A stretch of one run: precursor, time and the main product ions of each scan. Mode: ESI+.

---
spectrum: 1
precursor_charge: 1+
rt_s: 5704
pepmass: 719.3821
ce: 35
m_z: [507.305,700.601,701.477,584.481,673.822,683.490,675.614,665.283,682.366,538.459,493.777,521.630,551.211,420.375,557.476,508.689,559.555,709.616,405.498,687.924,677.604,587.249,542.985,519.852,469.152,570.729,386.381,407.661,633.444,672.824,339.027,266.959,660.640,480.352,262.271,395.436]
intensity: [100,40,25,16,13,12,10,9,9,9,8,8,7,6,6,6,5,5,5,5,5,5,4,4,4,4,4,4,4,4,4,4,4,4,4,4]

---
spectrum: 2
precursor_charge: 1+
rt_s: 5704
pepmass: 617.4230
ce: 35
m_z: [600.505,599.434,582.617,431.414,432.402,581.742,559.546,560.683,377.383,558.665,365.308,364.398,374.299,359.257,572.235,414.425,223.124,225.140,233.226,576.602,392.353,401.371,443.513,311.791,541.612,391.341,383.371,247.298,263.327,481.518,575.468,313.294,542.568,444.389,331.314,272.053]
intensity: [100,51,23,20,16,10,10,7,6,6,6,5,5,5,5,5,4,4,4,4,4,4,4,4,4,4,4,3,3,3,3,3,3,3,3,3]

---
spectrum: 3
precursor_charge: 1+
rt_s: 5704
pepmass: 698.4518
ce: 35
m_z: [501.409,645.430,502.557,663.415,646.478,483.524,664.568,681.466,662.800,601.450,307.335,680.769,269.227,627.485]
intensity: [100,49,26,18,13,10,5,4,4,3,3,3,3,2]

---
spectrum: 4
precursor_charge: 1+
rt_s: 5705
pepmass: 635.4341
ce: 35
m_z: [618.316,600.802,619.499,509.574,592.315,517.342,590.590,495.399,617.145,325.146,399.072,541.151,564.590,335.045,471.447]
intensity: [100,21,17,14,14,11,11,11,10,9,8,8,6,6,6]

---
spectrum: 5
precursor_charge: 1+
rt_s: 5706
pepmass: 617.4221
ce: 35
m_z: [599.571,598.917,431.401,581.467,377.343,221.125,559.521,525.529,225.139,391.411,499.458,575.557,209.111,233.152,347.133,331.285,365.421,563.383,355.438,287.352,261.256,523.434,364.405,181.148,311.265,321.246,300.276,247.274,541.733,277.177,223.115,443.440,289.110,315.259,539.750,275.213]
intensity: [100,29,19,15,8,8,8,7,5,5,4,4,4,4,3,3,3,3,3,3,3,3,3,3,3,2,2,2,2,2,2,2,2,2,2,2]

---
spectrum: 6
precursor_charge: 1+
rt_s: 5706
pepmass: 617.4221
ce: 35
m_z: [599.468,600.432,582.422,377.457,560.591,581.489,559.404,431.403,432.451,391.387,221.198,209.163,364.444,181.205,233.174,542.489,225.116,275.147,334.317,413.398,235.143,370.100,207.210,273.215,425.493,390.017,335.275,374.381,271.260,261.267,264.296,525.508,317.285,247.275,293.152,337.352]
intensity: [100,97,22,14,14,13,13,12,11,11,10,8,7,7,7,6,5,5,5,5,4,4,4,4,4,3,3,3,3,3,3,3,3,3,3,3]

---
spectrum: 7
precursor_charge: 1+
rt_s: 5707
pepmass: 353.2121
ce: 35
m_z: [255.191,203.102,335.284,269.213,253.146,271.168,297.158,191.138,163.029,149.065,311.236,151.055,215.115,225.111,293.261,261.152,257.150,279.181,217.173,197.110,189.184,325.337,243.239,161.100,295.209,241.181,173.092,183.135,245.177,285.276,187.197,147.027]
intensity: [100,78,66,39,33,29,22,17,17,15,14,13,12,10,9,8,7,7,7,5,5,5,4,4,3,3,3,3,3,3,3,2]

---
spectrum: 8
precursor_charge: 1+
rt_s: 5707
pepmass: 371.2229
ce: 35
m_z: [353.258,352.340,271.195,165.073,355.168,151.028,189.137,221.144,297.037,253.298,216.849,311.152,265.274,160.960,247.206,327.382,287.290,205.096,209.098,328.194,177.173,361.872,255.094,315.393,283.020,245.094,244.208,190.895]
intensity: [100,13,13,13,11,10,7,5,5,4,4,4,3,3,3,3,3,3,3,3,3,3,2,2,2,2,2,2]

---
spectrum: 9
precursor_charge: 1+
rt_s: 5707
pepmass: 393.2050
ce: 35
m_z: [378.305,375.308,374.253,226.104,149.019,295.218,360.882,309.352,278.091,155.078,240.188,279.988,189.018,337.254,247.810,139.112,162.112]
intensity: [100,34,34,9,7,6,6,5,5,4,4,3,3,3,2,2,2]

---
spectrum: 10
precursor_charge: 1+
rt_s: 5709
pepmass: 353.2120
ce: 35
m_z: [255.220,203.116,335.290,269.251,253.131,271.275,297.251,191.128,163.101,151.039,149.033,311.230,279.162,215.171,225.209,293.292,325.197,295.334,217.167,245.229,147.039,257.159,241.085,285.180,229.162,261.226,189.135,161.170,307.328,227.171,187.111,317.382,183.135,205.175,197.120,329.100]
intensity: [100,80,69,42,33,32,20,20,15,15,14,12,11,10,10,6,6,5,5,5,5,5,5,4,4,4,4,3,3,3,3,3,2,2,2,2]

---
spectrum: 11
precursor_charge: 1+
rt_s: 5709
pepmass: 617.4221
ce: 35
m_z: [600.532,599.453,582.625,559.471,431.420,432.425,560.489,365.347,221.184,377.257,181.087,378.434,195.132,581.667,364.222,225.138,209.064,449.357,359.405,289.337,508.507,499.535,526.636,325.307,541.259,363.369,524.441,277.234,557.228,506.595,238.039,245.128,442.260,297.352,192.060,287.250]
intensity: [100,70,16,16,15,12,10,9,9,9,8,7,7,6,5,5,4,4,4,4,4,3,3,3,3,3,3,3,3,3,3,3,3,2,2,2]

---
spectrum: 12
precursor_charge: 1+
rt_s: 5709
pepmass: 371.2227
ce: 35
m_z: [353.239,164.934,271.318,203.173,355.284,149.121,191.198,253.129,354.303,297.165,245.270,151.092,229.065,231.270,273.142,189.177,255.005,132.987,335.293,225.175,315.065]
intensity: [100,16,13,12,10,8,8,6,6,6,5,5,5,4,4,4,3,3,2,2,2]

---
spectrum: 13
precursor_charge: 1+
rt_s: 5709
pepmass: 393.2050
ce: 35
m_z: [378.278,375.349,374.374,226.171,203.056,365.307,295.172,309.190,190.137,347.309,213.127]
intensity: [100,39,30,9,8,7,6,4,3,3,2]

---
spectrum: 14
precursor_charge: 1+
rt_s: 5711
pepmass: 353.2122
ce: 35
m_z: [255.123,203.062,335.253,269.162,253.134,271.280,191.045,297.240,149.080,163.106,215.092,150.995,279.176,217.193,225.127,293.261,229.182,189.103,205.158,311.356,257.287,325.331,285.308,245.170,146.974,161.108,173.114,241.233,283.168,295.301,145.036,177.142,261.187,310.723,187.149,256.300]
intensity: [100,76,66,40,34,28,23,21,20,15,11,11,9,8,7,7,6,6,5,5,4,4,4,4,4,4,4,4,3,3,3,3,2,2,2,2]

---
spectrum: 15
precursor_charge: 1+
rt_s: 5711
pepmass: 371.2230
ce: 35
m_z: [353.193,165.089,271.166,149.029,203.122,269.215,255.203,151.179,253.317,335.351,204.919,229.162,355.121,133.023,191.034,176.995,233.065,247.185]
intensity: [100,22,12,10,7,7,7,7,6,4,4,4,4,3,3,3,3,2]

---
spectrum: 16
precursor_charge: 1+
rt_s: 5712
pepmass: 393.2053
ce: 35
m_z: [378.309,375.314,374.436,365.319,226.044,203.013,295.224,190.117,346.759,379.346,351.183,357.400]
intensity: [100,26,18,6,6,5,4,3,2,2,2,2]

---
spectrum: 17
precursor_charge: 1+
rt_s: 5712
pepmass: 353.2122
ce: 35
m_z: [203.174,336.223,255.176,256.183,313.376,204.127,331.070,335.167,270.194,254.176,253.099,269.171,272.266,298.339,312.775,271.204,191.153,163.063,297.326,151.094,149.033,192.153,215.122,280.251,225.197,216.149,164.042,326.352,295.228,218.169,258.236,150.096,229.226,217.185,152.026,293.182]
intensity: [100,99,96,95,65,54,48,47,38,32,29,29,26,23,22,21,20,19,17,15,15,14,12,12,10,10,10,9,9,7,6,6,6,6,6,6]

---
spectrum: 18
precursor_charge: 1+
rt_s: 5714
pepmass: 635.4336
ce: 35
m_z: [617.335,599.475,626.707,285.258,473.282,618.295,573.511,591.190,427.146,467.387,421.504,308.120,284.313,425.115,298.842,575.663,211.256,533.570,385.392,371.020,604.569,458.669]
intensity: [100,31,9,9,7,5,5,5,5,4,3,3,3,3,3,2,2,2,2,2,2,2]

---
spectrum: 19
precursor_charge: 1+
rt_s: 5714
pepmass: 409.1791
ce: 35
m_z: [391.469,351.340,362.349,325.144,296.297,394.795,349.046,337.176,373.426,274.278,167.026,367.369,365.949,213.127,274.968,315.248,240.114,374.270,190.995,187.048,300.100,151.052]
intensity: [100,13,12,11,11,11,9,9,9,9,8,8,8,8,8,7,7,7,6,6,5,5]

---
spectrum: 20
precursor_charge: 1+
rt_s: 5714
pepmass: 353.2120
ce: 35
m_z: [255.147,256.156,336.255,203.087,313.324,204.135,335.241,270.143,269.140,331.150,253.153,254.146,271.173,297.020,272.292,163.138,191.158,298.290,151.120,215.165,149.044,164.045,280.265,257.207,216.228,192.130,326.283,217.200,279.142,225.196,226.083,245.035,189.016,229.014,295.241,160.939]
intensity: [100,98,92,90,64,55,49,35,34,34,31,31,30,26,25,23,19,16,16,14,12,12,11,11,11,11,11,10,9,9,8,7,7,6,6,6]

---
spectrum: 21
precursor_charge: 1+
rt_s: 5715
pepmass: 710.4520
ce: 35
m_z: [664.412,665.635,691.462,692.518,501.133,612.635,667.638,591.540,680.591,447.083,427.111,393.803,649.257,659.422,407.341,378.299,423.918,559.367,365.248,608.772,220.151,597.269,521.951,529.431,321.184,441.370]
intensity: [100,41,28,19,16,13,13,12,10,10,8,8,7,7,7,7,6,6,6,6,5,5,5,5,5,4]

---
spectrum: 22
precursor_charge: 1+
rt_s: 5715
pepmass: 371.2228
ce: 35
m_z: [354.415,353.723,165.009,326.259,356.175,166.106,246.116,363.039,271.258,256.226,280.224,274.228,298.154,341.159,151.938,254.213,231.932,344.416,319.071,234.166,215.127,205.092,255.191,203.244,206.264,179.191,297.101,191.125,336.406,149.127,259.923,283.211,197.910,176.893,273.010]
intensity: [100,33,15,14,9,9,9,8,7,7,7,6,6,5,5,5,4,4,3,3,3,3,3,3,3,3,3,3,2,2,2,2,2,2,2]

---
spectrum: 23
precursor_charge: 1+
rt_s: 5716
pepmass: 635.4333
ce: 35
m_z: [617.455,599.509,616.587,537.532,293.300,493.465,608.352,598.753,411.419,425.190,479.353,529.193,581.855,618.536,424.303,376.427,463.893,365.333,615.613,355.432,548.538,285.908,426.211,288.132,525.435,491.334,341.285,557.413,264.936]
intensity: [100,46,40,16,16,15,14,11,9,9,9,9,8,8,7,7,7,7,7,7,7,6,6,6,5,5,5,4,4]

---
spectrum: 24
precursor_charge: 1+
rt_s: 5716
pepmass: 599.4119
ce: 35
m_z: [581.398,507.392,221.097,431.366,515.543,391.363,563.523,419.460,541.476,223.209,377.185,543.561,387.349,365.321,299.228,209.198,413.309,247.121,373.243,211.209,347.221,505.345,311.289,181.229,251.114,351.432,289.148,441.490,325.369,267.133,273.278,197.062,417.393,249.225,363.246,443.458]
intensity: [100,46,45,22,18,18,15,14,12,11,11,11,10,10,10,9,8,8,7,7,7,6,6,6,6,6,5,5,5,4,4,4,4,4,4,4]

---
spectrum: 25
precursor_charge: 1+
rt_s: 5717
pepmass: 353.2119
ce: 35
m_z: [255.166,203.118,256.137,335.266,336.221,204.132,253.194,269.165,313.318,271.197,163.059,270.156,297.203,254.181,191.120,272.216,151.013,298.279,331.063,215.122,149.086,225.121,279.143,164.119,192.170,295.219,216.211,326.381,293.156,189.093,257.187,152.077,226.155,173.062,217.125,280.111]
intensity: [100,92,57,49,48,38,29,27,27,25,20,20,20,19,14,14,13,13,12,12,10,10,8,7,7,7,7,7,6,6,5,5,5,5,5,4]

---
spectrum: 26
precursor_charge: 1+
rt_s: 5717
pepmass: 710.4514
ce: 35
m_z: [664.733,663.991,691.603,665.657,359.298,538.156,660.693,523.962,520.490,626.422,514.792,565.344,633.580,608.576,430.458,542.589,313.273,611.388,681.545,345.209,544.843,556.772,456.825,628.245,490.304,693.138,468.990,540.468]
intensity: [100,70,51,30,24,24,20,20,19,18,15,14,13,13,12,11,10,10,10,9,9,9,8,8,8,8,7,7]

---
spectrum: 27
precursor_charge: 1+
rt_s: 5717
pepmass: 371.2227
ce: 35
m_z: [354.293,272.251,356.101,166.196,165.086,271.324,254.310,151.047,244.151,206.203,297.234,204.110,288.256,222.242,260.279,118.012,326.394,283.216,262.127,320.242,184.050]
intensity: [100,15,14,11,9,8,7,5,5,5,4,4,3,3,3,3,2,2,2,2,2]

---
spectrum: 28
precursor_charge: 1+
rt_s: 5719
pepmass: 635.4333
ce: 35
m_z: [617.501,599.466,616.867,618.295,494.705,576.534,545.413,472.659,424.744,559.851,430.745,353.205,289.138,568.296,453.692,270.868,575.314,592.354,463.483,423.709,361.287,369.371,558.438,484.529,211.053,221.040,492.533,395.020,562.919]
intensity: [100,53,47,20,18,15,14,13,13,11,11,10,9,9,8,8,8,8,8,7,7,7,6,6,6,6,6,5,5]

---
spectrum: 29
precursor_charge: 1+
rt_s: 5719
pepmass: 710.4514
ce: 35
m_z: [664.429,691.603,663.311,665.463,611.419,677.535,458.380,445.491,612.770,648.580,556.772,656.909,431.346,361.340,620.239,607.206,651.296,444.320,646.345,487.123,234.219,504.532,516.625,497.583]
intensity: [100,39,24,22,16,10,10,9,9,8,7,7,6,6,6,6,6,5,5,5,5,5,5,4]

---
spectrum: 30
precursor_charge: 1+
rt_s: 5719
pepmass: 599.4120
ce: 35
m_z: [581.616,221.157,507.439,581.009,431.331,419.404,391.455,563.609,541.459,515.426,365.418,377.316,543.549,289.246,311.297,263.257,247.205,499.560,195.116,261.022,331.246,287.310,387.428,443.421,299.306,375.263,203.211,373.454,223.116,233.155,525.459,347.406,505.470,207.247,425.284,227.217]
intensity: [100,63,53,42,32,29,28,28,24,22,17,14,13,11,11,10,10,10,10,10,10,10,9,9,9,9,9,8,7,7,7,6,6,6,6,6]

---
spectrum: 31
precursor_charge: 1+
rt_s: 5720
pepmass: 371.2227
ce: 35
m_z: [354.254,165.047,353.289,336.204,166.101,272.262,205.250,356.090,274.075,149.012,247.041,191.076,150.029,151.054,355.047,152.078,189.058,190.092,315.212,313.340,236.132,229.965,218.278,256.144,191.960,216.217]
intensity: [100,20,14,8,8,7,6,6,6,6,5,4,4,4,4,4,4,3,3,3,3,2,2,2,2,2]

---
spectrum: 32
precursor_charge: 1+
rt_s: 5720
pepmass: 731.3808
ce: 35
m_z: [481.277,507.352,713.085,588.761,501.703,677.473,267.333,533.463,695.364,431.291,645.488,526.407,713.727,670.774,469.432,629.678,471.503,578.341,596.606,527.522,633.434,559.211,283.294,338.004,458.250,478.335,375.447,295.206,482.091,213.080,569.625,505.500]
intensity: [100,98,37,22,22,21,16,16,16,16,15,14,12,12,10,8,8,8,7,7,7,7,7,6,6,6,6,6,5,5,5,4]

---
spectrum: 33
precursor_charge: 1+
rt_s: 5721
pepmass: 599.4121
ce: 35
m_z: [581.481,507.473,221.084,431.409,515.475,391.423,419.406,543.473,365.333,299.345,563.496,247.184,209.152,387.299,413.372,287.288,313.379,377.330,223.231,405.236,249.240,273.250,541.570,233.242,277.290,499.496,331.242,347.214,329.337,505.434,443.390,311.312,259.251,235.202,319.129,467.372]
intensity: [100,44,40,26,25,23,21,19,16,14,13,11,10,10,9,9,8,7,7,7,7,6,6,6,6,6,6,5,5,5,5,5,5,5,5,5]

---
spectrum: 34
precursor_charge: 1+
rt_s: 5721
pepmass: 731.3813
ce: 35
m_z: [507.385,713.552,501.566,481.395,695.230,413.388,424.450,672.066,712.361,322.111,538.052,632.495,534.551,609.503,430.370,423.358,673.068,597.530,568.245,340.813,569.124,429.523,289.197,317.396,477.844,589.645,664.426,536.071,676.845,420.260,553.512,348.121,358.213,297.139,305.257,519.499]
intensity: [100,58,50,39,18,17,16,15,15,12,12,11,11,11,11,10,10,10,9,9,9,8,8,8,8,8,8,8,8,7,7,7,7,6,6,6]

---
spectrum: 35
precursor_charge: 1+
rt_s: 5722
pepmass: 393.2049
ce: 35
m_z: [378.204,375.250,379.287,376.255,226.116,203.003,365.259,295.262,190.052,348.397,191.231,349.307]
intensity: [100,33,27,13,9,7,5,5,4,3,2,2]

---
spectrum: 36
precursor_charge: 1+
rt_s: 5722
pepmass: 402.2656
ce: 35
m_z: [370.943,318.226,283.243,151.086,319.243,256.149,353.384,134.955,342.196,372.145,262.169,230.138,393.331,144.161,267.150,121.142,287.197,366.258,301.907,385.439,221.061]
intensity: [100,20,16,14,8,6,6,5,5,5,5,5,5,4,4,4,4,4,3,3,3]

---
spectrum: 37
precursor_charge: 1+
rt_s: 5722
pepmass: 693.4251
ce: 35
m_z: [520.478,595.535,674.440,521.618,675.300,656.503,578.771,519.404,547.707,535.521,657.456,365.200,633.190,341.240,550.476,544.987,228.860,356.996,323.209,286.299,359.374,413.184,445.424,468.489,222.984,247.137,393.377,665.148,496.595,591.608,648.613,361.396,257.289,429.381,631.433,551.823]
intensity: [100,54,34,27,17,15,14,13,13,13,12,12,12,12,11,11,11,11,10,10,10,10,9,9,8,8,8,7,7,7,7,7,7,7,6,6]

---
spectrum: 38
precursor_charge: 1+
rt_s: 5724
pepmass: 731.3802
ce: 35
m_z: [507.347,501.493,712.486,693.980,481.312,713.628,695.426,465.169,670.567,634.431,632.296,337.214,638.707,636.471,469.667,483.419,494.370,208.249,425.515,505.383,520.109,594.785,677.707,715.292,579.691,509.252,643.323,477.098,237.082,403.846,640.498,568.537,341.285,475.421,629.510,597.336]
intensity: [100,49,40,22,19,16,16,12,12,11,11,11,10,10,10,10,9,9,8,8,8,8,7,7,7,7,7,6,6,6,6,6,6,5,5,5]

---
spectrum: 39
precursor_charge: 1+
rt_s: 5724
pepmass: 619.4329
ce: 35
m_z: [601.559,583.408,600.544,582.440,491.457,221.174,432.309,299.214,233.089,560.638,225.036,222.084,273.222,399.344,445.272,300.365,288.281,500.497,237.013,323.334,298.135,223.223,282.193,414.503,255.319,568.806,415.474,417.326,433.273,264.140,586.502,251.175,253.111,195.213,324.118,577.623]
intensity: [100,53,46,27,21,20,17,14,14,13,11,10,10,9,9,9,9,7,7,7,7,7,7,6,6,6,5,5,5,5,5,5,5,5,5,5]

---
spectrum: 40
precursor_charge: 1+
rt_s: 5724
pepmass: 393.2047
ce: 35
m_z: [378.283,375.316,379.266,376.339,226.044,295.135,203.057,365.298,349.348,191.156,226.967,190.083]
intensity: [100,35,29,12,9,7,6,6,3,2,2,2]

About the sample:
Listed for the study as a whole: Petroselinum crispum, blank sample
Acquired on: LTQ-FT (Thermo Fisher Scientific)
Sample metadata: cultivar: Paramount; tissue: shoot; treatment: cultivation shelf grown, 34S labeled; organism: Petroselinum crispum
Data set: LC-MS analysis of parsley
